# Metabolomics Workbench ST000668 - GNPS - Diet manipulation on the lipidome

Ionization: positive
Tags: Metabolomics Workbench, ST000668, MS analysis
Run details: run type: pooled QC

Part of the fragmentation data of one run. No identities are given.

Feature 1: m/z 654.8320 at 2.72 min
<peak_mz>337.024 393.086 469.116 525.181 526.184 531.272 581.242 582.246 637.304 638.308</peak_mz>
<rel_int>4 5 2 14 5 3 59 27 100 81</rel_int>

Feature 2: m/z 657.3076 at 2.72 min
<peak_mz>337.022 338.028 393.086 394.088 469.116 470.118 525.178 526.182 528.188 581.241 582.245 583.246 584.251 637.304 638.307 639.307 640.313 654.329 655.335</peak_mz>
<rel_int>16 3 15 4 9 3 41 21 3 100 82 6 14 94 84 6 66 6 6</rel_int>

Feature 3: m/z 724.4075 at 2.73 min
<peak_mz>88.114 581.240 582.241 584.250 637.305 638.308 640.313 657.338 659.282 660.295 675.260 695.356 724.408</peak_mz>
<rel_int>29 6 4 4 7 5 8 2 3 3 15 85 100</rel_int>

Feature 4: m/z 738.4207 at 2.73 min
<peak_mz>102.128 581.239 582.244 637.304 638.312 640.313 660.287 675.258 695.355 724.406 738.420</peak_mz>
<rel_int>10 5 2 9 2 5 2 7 59 100 32</rel_int>

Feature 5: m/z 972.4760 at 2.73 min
<peak_mz>581.240 637.304 638.308 654.330 655.333 695.357 724.408 738.422</peak_mz>
<rel_int>8 100 14 31 5 11 20 9</rel_int>

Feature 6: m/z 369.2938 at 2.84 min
<peak_mz>133.084 151.096 347.307 347.326 364.333 369.294</peak_mz>
<rel_int>5 100 3 15 9 35</rel_int>

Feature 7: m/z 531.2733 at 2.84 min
<peak_mz>117.071 119.086 133.064 135.081 151.096 235.149 263.127 307.117 347.316 369.299 397.201 411.178 531.273</peak_mz>
<rel_int>2 100 18 2 8 3 11 5 2 6 9 5 95</rel_int>

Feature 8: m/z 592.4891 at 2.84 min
<peak_mz>119.086 133.064 235.146 263.127 307.118 369.296 397.200 411.182 433.153 531.272 557.456 575.464</peak_mz>
<rel_int>10 8 3 12 4 5 9 6 4 100 4 8</rel_int>

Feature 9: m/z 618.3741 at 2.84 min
<peak_mz>88.113 235.148 243.102 263.128 279.230 307.117 369.299 377.091 397.199 411.176 433.154 441.366 531.273 531.364 557.456 575.463 592.487 618.377</peak_mz>
<rel_int>25 2 2 9 4 4 5 4 10 7 7 2 100 2 9 8 5 25</rel_int>

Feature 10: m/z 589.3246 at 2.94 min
<peak_mz>59.063 419.180 466.328 510.390 538.384 553.252 589.325</peak_mz>
<rel_int>27 5 4 15 14 100 35</rel_int>

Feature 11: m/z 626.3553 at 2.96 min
<peak_mz>88.114 245.227 263.236 281.247 299.257 317.268 417.371 433.369 510.396 538.387 553.254 554.259 557.379 561.486 579.494 589.326 597.507 609.401 610.430 614.438 614.533 626.360</peak_mz>
<rel_int>28 21 36 82 99 90 32 12 10 9 53 7 8 21 48 45 34 9 57 7 24 100</rel_int>

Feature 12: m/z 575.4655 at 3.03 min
<peak_mz>223.062 225.042 263.128 285.009 297.083 299.061 355.068 359.033 371.100 373.079 379.282 397.198 411.176 415.125 433.147 519.135 531.269 537.136 539.388 554.172 554.256 575.460</peak_mz>
<rel_int>30 14 9 21 6 30 68 6 100 8 7 10 4 4 4 4 79 5 8 17 100 7</rel_int>

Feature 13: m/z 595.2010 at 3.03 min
<peak_mz>59.061 223.061 225.043 285.009 297.083 299.059 303.019 355.068 371.100 373.079 379.278 397.199 415.127 433.155 519.134 531.268 539.388 554.177 554.256 560.467 575.467 595.196</peak_mz>
<rel_int>9 16 7 19 8 23 7 58 100 12 7 12 6 12 5 75 8 25 99 6 18 9</rel_int>

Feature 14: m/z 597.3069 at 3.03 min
<peak_mz>223.060 225.043 263.125 279.231 299.061 303.017 355.068 371.100 373.087 379.280 415.125 433.148 531.271 537.159 539.385 554.164 554.256 560.478 562.483 575.454 578.475 597.314</peak_mz>
<rel_int>16 12 13 12 33 16 51 100 22 15 12 11 96 12 15 14 85 16 13 19 16 19</rel_int>

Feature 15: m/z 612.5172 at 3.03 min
<peak_mz>225.042 279.227 297.250 315.249 355.067 371.097 531.273 553.238 554.171 554.254 554.286 557.396 559.390 562.488 575.465 577.483 578.477 595.485 595.524 597.304 597.444 612.515</peak_mz>
<rel_int>18 21 17 24 40 50 100 13 44 88 34 16 13 20 30 17 25 36 13 72 81 17</rel_int>

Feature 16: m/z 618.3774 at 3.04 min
<peak_mz>88.113 279.232 297.239 355.068 371.101 373.095 415.127 455.134 531.273 537.151 554.164 554.256 559.453 575.452 577.479 578.490 580.495 595.489 597.322 597.445 612.432 618.375</peak_mz>
<rel_int>100 19 12 11 33 8 7 7 48 5 5 49 6 15 9 6 10 8 12 50 15 46</rel_int>

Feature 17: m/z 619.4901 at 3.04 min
<peak_mz>88.113 89.116 279.230 297.241 315.252 337.235 339.249 355.068 371.104 419.374 531.270 554.181 554.259 559.472 560.470 562.484 575.450 595.216 595.487 597.316 597.440 619.488</peak_mz>
<rel_int>5 1 3 2 1 1 10 1 4 1 10 1 8 2 4 2 2 3 2 2 6 100</rel_int>

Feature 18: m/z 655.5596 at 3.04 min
<peak_mz>339.249 371.099 531.273 554.240 554.259 597.442 618.375 618.476 619.380 619.486 638.305 655.556</peak_mz>
<rel_int>14 3 5 2 5 3 10 5 5 100 5 3</rel_int>

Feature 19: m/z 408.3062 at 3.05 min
<peak_mz>57.078 81.020 122.055 130.122 149.021 150.091 164.103 192.133 206.163 221.173 222.181 236.161 248.162 250.177 266.170 284.294 284.327 362.292 371.253 391.286 406.287 408.302</peak_mz>
<rel_int>7 23 5 5 28 13 8 8 8 18 6 41 6 96 40 100 9 30 5 21 20 42</rel_int>

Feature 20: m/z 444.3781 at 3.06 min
<peak_mz>59.063 149.024 150.090 163.151 173.133 180.175 206.156 209.154 228.199 228.217 236.163 244.192 250.176 266.170 266.184 278.209 284.292 362.301 406.289 408.313 431.381 444.377</peak_mz>
<rel_int>100 6 4 4 7 3 5 4 8 5 11 10 30 6 4 4 20 5 6 20 27 19</rel_int>

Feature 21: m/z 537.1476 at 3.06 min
<peak_mz>119.086 133.065 235.147 250.177 263.128 266.170 284.295 307.120 397.201 406.292 408.310 411.177 431.381 444.380 531.272</peak_mz>
<rel_int>12 9 2 5 12 2 4 5 8 2 6 8 7 7 100</rel_int>

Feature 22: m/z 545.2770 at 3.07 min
<peak_mz>165.032 183.041 229.002 235.146 243.099 250.180 263.128 284.292 307.118 379.108 397.199 408.305 411.179 431.382 435.170 444.381 531.272 531.383 537.409 545.277</peak_mz>
<rel_int>2 7 12 3 3 3 9 3 3 4 9 6 7 9 23 8 100 2 6 10</rel_int>

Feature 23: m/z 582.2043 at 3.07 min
<peak_mz>165.032 183.039 229.002 235.149 250.175 263.127 284.292 307.118 371.101 379.109 397.203 408.309 411.177 431.382 435.166 444.380 531.272 531.427 537.406 545.279 545.416 582.203</peak_mz>
<rel_int>3 9 21 3 4 10 3 4 5 5 8 6 7 8 55 9 100 4 7 21 13 13</rel_int>

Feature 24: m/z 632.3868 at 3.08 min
<peak_mz>209.149 229.002 263.130 279.233 371.100 379.104 391.357 397.206 405.373 431.380 435.165 435.348 523.453 531.274 541.455 545.275 545.417 559.470 577.479 582.209 594.484 594.511</peak_mz>
<rel_int>6 13 10 10 9 6 8 6 12 12 57 6 9 97 19 22 17 100 45 31 8 10</rel_int>

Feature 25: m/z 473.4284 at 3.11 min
<peak_mz>59.066 88.112 149.022 149.042 167.036 228.191 341.236 359.251 367.281 383.283 391.283 391.306 401.343 419.346 424.279 436.251 436.283 436.348 436.404</peak_mz>
<rel_int>3 7 11 2 3 2 7 2 100 5 8 3 2 6 2 3 2 5 4</rel_int>

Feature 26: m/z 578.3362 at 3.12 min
<peak_mz>119.085 120.089 133.067 184.075 359.245 367.282 383.282 391.285 391.297 401.283 424.294 424.339 436.338 473.361 473.432 473.472 532.286 533.276 533.300 536.404 560.472 578.340</peak_mz>
<rel_int>22 13 5 8 4 100 6 7 3 3 8 4 9 21 8 3 16 12 6 92 13 5</rel_int>

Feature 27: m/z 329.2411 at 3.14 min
<peak_mz>146.078 149.023 183.065 205.088 278.257 296.194 313.149 313.238 313.267 313.320 329.243</peak_mz>
<rel_int>2 12 2 18 2 4 5 3 10 2 100</rel_int>

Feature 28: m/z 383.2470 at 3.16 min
<peak_mz>253.252 271.264 313.308 323.225 327.288 329.244 331.321 341.236 345.299 359.246 362.300 362.325 381.296</peak_mz>
<rel_int>10 5 4 6 100 11 4 49 40 24 2 4 18</rel_int>

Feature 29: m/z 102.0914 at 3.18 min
<peak_mz>60.047 60.069 60.083 102.093</peak_mz>
<rel_int>100 2 10 15</rel_int>

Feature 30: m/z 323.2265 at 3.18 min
<peak_mz>56.966 281.194 302.302</peak_mz>
<rel_int>7 19 100</rel_int>

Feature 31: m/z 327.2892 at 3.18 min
<peak_mz>57.037 57.071 59.048 71.087 83.092 85.111 123.110 302.305 309.208 323.216 327.288</peak_mz>
<rel_int>13 21 5 11 1 3 4 33 11 13 100</rel_int>

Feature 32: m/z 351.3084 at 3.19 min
<peak_mz>99.060 133.067 153.063 153.073 271.257 277.268 302.311 323.101 323.143 323.178 323.215 323.243 327.080 327.186 327.289 340.154 341.234 345.240 351.306</peak_mz>
<rel_int>2 1 1 1 1 1 3 1 1 2 1 3 5 1 23 1 15 1 100</rel_int>

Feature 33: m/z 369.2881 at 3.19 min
<peak_mz>302.303 327.286 333.293 341.235 351.250 351.305 359.240 369.284</peak_mz>
<rel_int>3 14 3 9 2 100 4 35</rel_int>

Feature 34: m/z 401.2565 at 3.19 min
<peak_mz>277.264 302.304 327.285 341.230 351.305 355.245 359.243 369.286 383.280</peak_mz>
<rel_int>3 3 17 9 100 2 5 58 7</rel_int>

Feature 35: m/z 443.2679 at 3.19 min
<peak_mz>302.307 323.224 327.224 327.286 341.234 345.231 351.306 359.242 364.254 369.286 383.245 383.276 401.270 443.266</peak_mz>
<rel_int>3 7 4 17 44 3 100 18 2 44 10 12 4 13</rel_int>

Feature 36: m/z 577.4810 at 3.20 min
<peak_mz>119.085 323.215 327.215 327.287 341.234 345.228 351.307 359.245 363.250 369.155 369.286 383.241 383.280 401.256 401.287 419.389 443.270 443.337 443.380 532.271 559.464 577.478</peak_mz>
<rel_int>2 7 14 17 70 10 100 36 6 3 57 5 22 7 10 2 17 16 2 4 4 13</rel_int>

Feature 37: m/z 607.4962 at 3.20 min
<peak_mz>219.173 220.176 221.179 319.222 341.235 351.304 359.246 369.286 443.355 546.489 580.373 597.399 599.399 599.460 599.510 607.493</peak_mz>
<rel_int>100 18 8 2 8 6 5 4 2 2 4 57 7 97 2 8</rel_int>

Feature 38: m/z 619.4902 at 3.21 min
<peak_mz>219.173 220.176 221.180 339.249 341.235 351.307 359.247 369.286 383.280 401.284 559.462 577.478 580.366 580.503 581.457 597.393 599.402 599.459 607.331 607.383 607.492 619.486</peak_mz>
<rel_int>25 4 2 11 5 2 3 1 1 1 1 1 2 1 1 25 6 35 1 1 5 100</rel_int>

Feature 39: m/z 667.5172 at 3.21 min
<peak_mz>219.172 327.216 339.248 341.234 359.245 597.394 599.401 599.459 607.323 607.490 619.328 619.486 667.511</peak_mz>
<rel_int>8 2 13 7 5 14 2 26 2 8 9 100 22</rel_int>

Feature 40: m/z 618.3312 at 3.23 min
<peak_mz>166.021 219.173 301.136 353.318 367.279 413.264 449.181 449.321 600.454 602.353 602.404 602.464 602.485 602.526 618.330</peak_mz>
<rel_int>6 8 4 3 9 47 5 5 2 100 5 5 15 2 41</rel_int>

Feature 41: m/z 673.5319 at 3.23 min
<peak_mz>166.022 166.033 219.170 243.021 301.134 329.240 367.281 384.188 389.262 413.262 449.286 449.368 602.351 602.469 602.498 602.512 618.178 618.325 618.431 618.473 631.508 673.534</peak_mz>
<rel_int>4 3 7 3 6 52 18 8 7 38 6 2 100 12 3 2 8 82 4 18 10 38</rel_int>

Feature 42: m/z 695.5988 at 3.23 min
<peak_mz>329.241 350.304 351.307 367.279 389.263 413.264 602.352 602.479 618.326 618.474 635.451 673.529 695.598</peak_mz>
<rel_int>30 2 100 8 3 14 36 7 23 7 3 17 24</rel_int>

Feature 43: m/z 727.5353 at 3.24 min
<peak_mz>327.220 329.241 341.236 345.231 351.307 359.246 367.280 383.248 413.264 443.266 602.353 602.486 607.494 618.328 618.473 635.454 667.516 673.533 695.358 695.597 727.540</peak_mz>
<rel_int>7 9 9 5 79 4 3 7 5 22 16 3 16 10 2 2 100 8 5 21 12</rel_int>

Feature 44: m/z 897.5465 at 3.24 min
<peak_mz>327.219 329.243 341.234 345.232 351.308 359.246 383.249 383.282 443.267 553.253 602.356 607.494 618.329 625.506 667.516 673.534 695.362 695.598 727.550 897.544</peak_mz>
<rel_int>8 3 8 6 21 4 5 2 20 35 8 16 4 2 100 4 3 8 11 5</rel_int>

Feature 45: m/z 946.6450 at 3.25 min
<peak_mz>351.307 367.280 443.266 553.253 602.355 607.496 618.332 667.516 695.599 727.553 897.544 946.643</peak_mz>
<rel_int>5 5 6 29 100 4 2 38 4 5 5 8</rel_int>

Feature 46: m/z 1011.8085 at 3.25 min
<peak_mz>367.279 443.269 553.253 602.354 607.491 667.515 727.545 897.541 946.647 1011.802</peak_mz>
<rel_int>3 2 13 100 2 44 6 2 8 34</rel_int>

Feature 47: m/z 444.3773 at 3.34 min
<peak_mz>59.063 149.023 164.104 167.034 178.118 192.135 206.152 220.166 236.161 248.161 250.177 266.172 294.169 341.234 342.239 360.248 362.302 384.251 391.283 408.309 444.378</peak_mz>
<rel_int>100 12 2 2 3 2 5 4 23 2 46 12 2 3 10 4 12 2 11 29 67</rel_int>

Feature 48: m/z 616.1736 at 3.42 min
<peak_mz>149.060 149.130 175.147 193.158 210.184 211.167 228.195 228.267 229.179 281.246 282.253 299.258 300.263 317.266 318.279 496.198 498.146 556.244 557.158 599.351 599.511 616.172</peak_mz>
<rel_int>1 2 6 4 1 3 18 2 2 4 1 3 2 2 2 2 1 2 15 2 3 100</rel_int>

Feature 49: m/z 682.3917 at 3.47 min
<peak_mz>353.186 581.275 637.319 654.330</peak_mz>
<rel_int>4 9 100 11</rel_int>

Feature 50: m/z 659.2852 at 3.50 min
<peak_mz>184.073 219.055 279.092 279.109 284.294 369.340 534.391 552.400 659.285</peak_mz>
<rel_int>23 4 6 3 68 2 10 100 30</rel_int>

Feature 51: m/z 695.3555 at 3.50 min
<peak_mz>59.062 184.072 279.093 279.144 284.294 534.387 552.399 580.539 659.286 659.317 659.394 677.287 677.317 695.358</peak_mz>
<rel_int>20 17 9 2 54 10 100 7 70 47 3 10 2 72</rel_int>

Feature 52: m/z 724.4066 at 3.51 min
<peak_mz>88.112 184.073 279.093 284.295 534.386 552.399 580.536 659.298 659.476 677.292 695.362 695.544 700.324 719.336</peak_mz>
<rel_int>7 7 5 23 5 70 10 74 4 5 100 3 4 4</rel_int>

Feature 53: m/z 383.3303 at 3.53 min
<peak_mz>59.063 130.933 135.092 228.084 251.126 279.000 334.308 341.099 363.251</peak_mz>
<rel_int>2 13 3 13 9 10 31 16 100</rel_int>

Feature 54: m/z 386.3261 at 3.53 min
<peak_mz>229.146 251.129 317.290 334.307 341.104 341.232 363.250 363.273 383.326 383.349</peak_mz>
<rel_int>14 17 8 39 13 13 63 18 100 5</rel_int>

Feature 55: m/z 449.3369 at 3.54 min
<peak_mz>59.063 149.023 167.033 191.069 209.079 279.158 301.137 383.327 391.281 411.944 413.265 436.340 436.379 449.333</peak_mz>
<rel_int>67 67 11 6 7 13 7 3 41 2 100 25 3 13</rel_int>

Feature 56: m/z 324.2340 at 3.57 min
<peak_mz>59.053 112.076 121.027 123.119 131.088 146.063 146.076 149.024 191.067 209.080 324.237</peak_mz>
<rel_int>4 7 6 11 5 22 3 100 14 10 46</rel_int>

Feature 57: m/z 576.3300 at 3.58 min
<peak_mz>119.085 133.063 146.062 149.021 150.026 151.028 165.090 169.040 191.069 192.075 209.078 210.084 263.129 324.233 393.291 397.202 411.178 429.237 429.322 529.577 531.270 576.328</peak_mz>
<rel_int>100 31 6 31 30 13 8 7 5 9 9 5 6 35 22 11 7 38 4 4 92 56</rel_int>

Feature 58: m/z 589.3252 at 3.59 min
<peak_mz>59.062 119.084 133.065 149.022 150.027 167.033 191.070 324.235 393.290 393.311 397.185 397.202 411.178 429.239 429.319 429.339 531.273 541.455 559.468 576.331 576.487 589.321</peak_mz>
<rel_int>41 5 12 8 11 4 6 18 16 7 6 16 6 21 9 5 100 12 6 52 22 47</rel_int>

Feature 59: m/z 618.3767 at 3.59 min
<peak_mz>88.113 149.025 150.026 168.040 191.068 235.146 263.126 279.233 324.232 393.291 397.201 411.174 429.241 531.273 558.459 559.467 576.327 576.475 576.504 589.323 589.414 618.369</peak_mz>
<rel_int>18 4 4 4 4 4 10 6 15 17 10 6 26 100 5 13 48 9 10 70 11 58</rel_int>

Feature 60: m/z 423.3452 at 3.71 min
<peak_mz>149.023 167.033 191.070 209.080 279.157 298.310 391.282 423.342</peak_mz>
<rel_int>100 10 5 5 8 2 24 13</rel_int>

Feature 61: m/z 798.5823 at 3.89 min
<peak_mz>149.023 167.033 184.073 279.158 341.093 358.307 391.283 780.550 798.575</peak_mz>
<rel_int>24 9 2 9 3 41 100 4 12</rel_int>

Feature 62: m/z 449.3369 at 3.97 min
<peak_mz>59.063 149.023 177.007 177.043 195.017 195.055 219.057 219.090 237.064 237.100 279.091 449.335</peak_mz>
<rel_int>100 10 3 4 8 4 11 3 3 3 16 15</rel_int>

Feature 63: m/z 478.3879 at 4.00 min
<peak_mz>88.114 149.023 167.033 279.158 301.143 391.283 413.265 436.343 478.388</peak_mz>
<rel_int>100 25 6 5 5 26 72 21 14</rel_int>
